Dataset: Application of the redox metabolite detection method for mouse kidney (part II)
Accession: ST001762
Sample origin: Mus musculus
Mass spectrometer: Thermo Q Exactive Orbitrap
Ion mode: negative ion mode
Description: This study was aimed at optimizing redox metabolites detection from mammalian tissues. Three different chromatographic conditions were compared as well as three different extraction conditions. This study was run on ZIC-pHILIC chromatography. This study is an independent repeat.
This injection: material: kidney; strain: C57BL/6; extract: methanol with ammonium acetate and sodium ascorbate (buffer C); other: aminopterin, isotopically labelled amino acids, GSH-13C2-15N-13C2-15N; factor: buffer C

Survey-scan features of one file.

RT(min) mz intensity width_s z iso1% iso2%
3.86 111.009 6.8e5 22 - - -
3.86 101.024 6.2e5 21 - - -
3.86 162.023 3.7e5 21 - - -
3.86 202.018 1.9e5 68 - - -
3.86 511.132 1.4e5 13 - - -
3.86 259.130 1.1e5 19 - - -
3.86 109.041 1.1e5 67 - - -
3.86 219.081 9.1e4 18 - - -
3.86 533.114 8.2e4 10 - - -
3.86 186.041 7.8e4 25 - - -
3.86 267.146 7.8e4 21 - - -
3.89 99.009 6.2e5 22 - - -
3.89 134.047 1.3e5 13 - - -
3.89 93.046 1.0e5 13 - - -
3.89 187.098 1.0e5 43 - - -
3.89 238.021 8.7e4 22 - - -
3.89 213.052 8.6e4 19 - - -
3.89 154.064 8.1e4 21 - - -
3.89 146.025 7.4e4 18 - - -
3.90 272.125 8.4e4 19 - - -
3.91 413.084 7.1e5 21 - - -
3.91 75.009 5.3e5 9 - - -
3.91 115.040 4.2e5 37 - - -
3.93 154.070 7.1e5 22 - - -
3.93 476.098 9.3e4 13 - - -
3.93 179.056 8.3e4 7 - - -
3.96 256.066 2.8e5 24 1 15 -
3.96 160.949 1.4e5 164 - - -
3.96 148.906 1.3e5 9 - - -
3.96 414.087 1.1e5 18 - - -
3.96 843.564 1.0e5 6 - - -
3.96 122.044 9.3e4 21 - - -
3.96 278.115 8.2e4 10 - - -
3.96 185.082 7.9e4 24 - - -
3.98 95.980 5.8e5 263 - - -
3.98 217.119 4.1e5 37 - - -
3.98 728.155 1.3e5 30 - - -
3.98 133.002 1.1e5 13 - - -
3.98 342.567 1.1e5 10 - - -
3.98 218.013 1.0e5 16 - - -
3.98 429.080 8.1e4 21 - - -
4.01 96.977 4.5e5 159 - - -
4.01 135.945 4.2e5 210 - - -
4.01 151.013 2.8e5 21 - - -
4.01 112.017 1.9e5 16 - - -
4.01 271.155 9.7e4 25 - - -
4.01 363.000 8.8e4 12 - - -
4.01 274.011 8.7e4 5 - - -
4.01 274.057 8.2e4 4 - - -
4.01 434.070 7.9e4 12 - - -
4.01 251.078 7.9e4 9 - - -
4.01 524.235 7.8e4 4 - - -
4.01 252.030 7.3e4 12 - - -
4.03 187.109 5.6e5 30 - - -
4.03 154.999 2.4e5 49 - - -
4.03 148.907 2.1e5 7 - - -
4.03 341.100 1.5e5 46 - - -
4.03 325.108 1.4e5 14 - - -
4.03 597.170 1.3e5 13 - - -
4.03 124.007 1.3e5 22 - - -
4.03 186.023 1.1e5 34 - - -
4.03 175.098 1.1e5 9 - - -
4.03 155.071 9.0e4 33 - - -
4.03 293.997 8.6e4 20 - - -
4.03 301.093 8.3e4 6 - - -
4.03 846.592 8.0e4 9 - - -
4.03 145.124 7.8e4 9 - - -
4.06 294.994 3.1e5 61 1 10 -
4.06 404.095 3.0e5 19 - - -
4.06 258.146 2.4e5 36 1 15 -
4.06 279.099 2.4e5 21 1 18 -
4.06 131.071 2.0e5 25 - - -
4.06 379.076 2.0e5 14 1 18 14
4.06 241.083 8.8e4 16 - - -
4.08 146.908 4.0e5 19 - - -
4.08 143.046 3.4e5 27 - - -
4.08 211.016 3.2e5 24 - - -
4.08 96.985 1.1e5 67 - - -
4.08 531.140 9.8e4 12 1 36 -
4.08 213.186 9.6e4 46 - - -
4.08 113.061 8.5e4 56 - - -
4.11 103.004 4.6e5 21 - - -
4.11 177.041 2.1e5 22 - - -
4.11 111.056 1.9e5 27 - - -
4.11 230.010 1.7e5 16 - - -
4.11 550.135 1.3e5 17 - - -
4.11 96.970 1.3e5 43 - - -
4.11 180.034 1.0e5 16 - - -
4.11 163.062 9.2e4 148 - - -
4.11 306.029 7.9e4 19 - - -
4.13 281.078 2.7e5 23 1 16 -
4.13 191.030 5.2e5 24 - - -
4.13 160.062 2.0e5 22 - - -
4.13 206.013 1.9e5 22 - - -
4.13 148.907 1.8e5 7 - - -
4.13 363.051 1.6e5 26 1 17 -
4.13 125.900 7.7e4 16 - - -
4.16 323.089 1.8e5 18 - - -
4.16 202.072 1.6e5 44 - - -
4.16 273.016 1.0e5 22 - - -
4.16 232.998 9.7e4 20 - - -
4.16 115.999 9.0e4 10 - - -
4.16 498.075 7.9e4 15 - - -
4.16 563.133 7.9e4 16 - - -
4.16 868.573 7.7e4 6 - - -
4.16 163.113 7.2e4 22 - - -
4.18 210.024 5.3e5 24 - - -
4.18 230.067 1.5e5 24 - - -
4.18 88.004 1.2e5 43 - - -
4.18 408.145 1.1e5 19 - - -
4.18 192.038 8.9e4 22 - - -
4.18 179.989 8.9e4 10 - - -
4.21 135.971 7.3e5 117 - - -
4.21 516.096 2.8e5 16 1 20 13
4.21 398.040 2.7e5 15 1 20 -
4.21 134.008 1.9e5 21 - - -
4.21 224.023 1.3e5 21 - - -
4.21 249.063 1.1e5 13 - - -
4.21 531.111 8.0e4 15 - - -
4.23 215.104 4.6e5 24 1 16 -
4.23 289.050 3.0e5 20 1 16 -
4.23 370.057 1.2e5 17 - - -
4.23 165.056 1.1e5 22 - - -
4.23 130.034 8.8e4 28 - - -
4.26 96.977 3.5e5 15 - - -
4.26 379.016 2.8e5 15 1 12 2
4.26 240.085 1.5e5 25 - - -
4.26 207.139 7.6e4 31 - - -
4.28 497.072 3.2e5 15 - - -
4.28 273.073 1.8e5 25 1 20 -
4.28 130.051 7.1e5 42 1 8 -
4.28 207.087 4.8e5 18 - - -
4.28 281.099 3.1e5 22 1 11 -
4.28 227.129 9.9e4 27 - - -
4.28 499.088 9.4e4 16 - - -
4.28 322.078 9.1e4 18 - - -
4.31 221.030 5.3e5 25 - - -
4.31 137.941 1.7e5 174 - - -
4.31 139.051 1.4e5 37 - - -
4.31 338.089 1.2e5 21 - - -
4.31 149.046 1.1e5 22 - - -
4.31 125.900 9.4e4 9 - - -
4.31 318.094 8.2e4 16 - - -
4.31 160.007 7.6e4 19 - - -
4.33 161.009 5.4e5 27 - - -
4.33 123.902 2.3e5 182 - - -
4.33 294.029 1.8e5 30 - - -
4.33 210.986 1.2e5 16 - - -
4.33 440.141 7.2e4 12 - - -
4.35 220.108 8.4e4 15 - - -
4.36 110.976 2.4e5 19 - - -
4.36 183.041 1.7e5 28 - - -
4.36 437.215 9.2e4 12 1 9 -
4.38 73.029 5.8e5 77 - - -
4.38 169.062 1.7e5 47 - - -
4.38 235.121 1.3e5 33 - - -
4.38 337.151 7.8e4 18 - - -
4.38 90.028 7.6e4 21 - - -
4.40 227.067 2.1e5 36 - - -
4.40 477.053 1.8e5 15 1 16 -
4.40 191.050 1.4e5 31 - - -
4.40 135.045 1.1e5 21 - - -
4.40 509.079 8.3e4 15 - - -
4.40 120.996 7.8e4 18 - - -
4.40 846.592 7.7e4 12 - - -
4.43 358.199 9.9e4 25 - - -
4.43 795.563 9.8e4 27 - - -
4.43 258.921 7.6e4 18 - - -
4.45 243.051 3.8e5 20 - - -
4.45 288.044 1.9e5 19 - - -
4.45 151.004 1.0e5 19 - - -
4.45 309.023 7.4e4 17 - - -
4.48 85.030 5.1e5 67 - - -
4.48 227.020 1.6e5 16 - - -
4.48 324.051 1.3e5 30 - - -
4.48 116.934 1.3e5 157 - - -
4.48 201.088 1.1e5 27 - - -
4.48 169.014 1.0e5 18 - - -
4.50 197.043 1.0e5 13 - - -
4.50 237.049 9.5e4 24 - - -
4.52 347.074 1.5e5 24 1 25 -
4.53 334.061 2.6e5 28 - - -
4.53 137.036 2.3e5 25 - - -
4.53 174.077 2.3e5 52 - - -
4.53 350.037 1.8e5 19 - - -
4.53 316.050 1.0e5 24 1 24 -
4.53 205.029 7.9e4 19 - - -
4.53 259.046 7.9e4 22 - - -
4.55 147.066 4.9e5 24 - - -
4.55 244.130 1.2e5 27 - - -
4.55 479.068 9.0e4 15 - - -
4.55 269.030 8.3e4 13 - - -
4.55 167.021 7.5e4 21 - - -
4.55 326.074 7.2e4 12 - - -
4.58 112.052 5.4e5 7 - - -
4.58 140.978 1.2e5 119 - - -
4.58 108.046 1.0e5 40 - - -
4.58 142.015 9.3e4 22 - - -
4.58 153.992 7.3e4 16 - - -
4.60 258.062 3.5e5 22 - - -
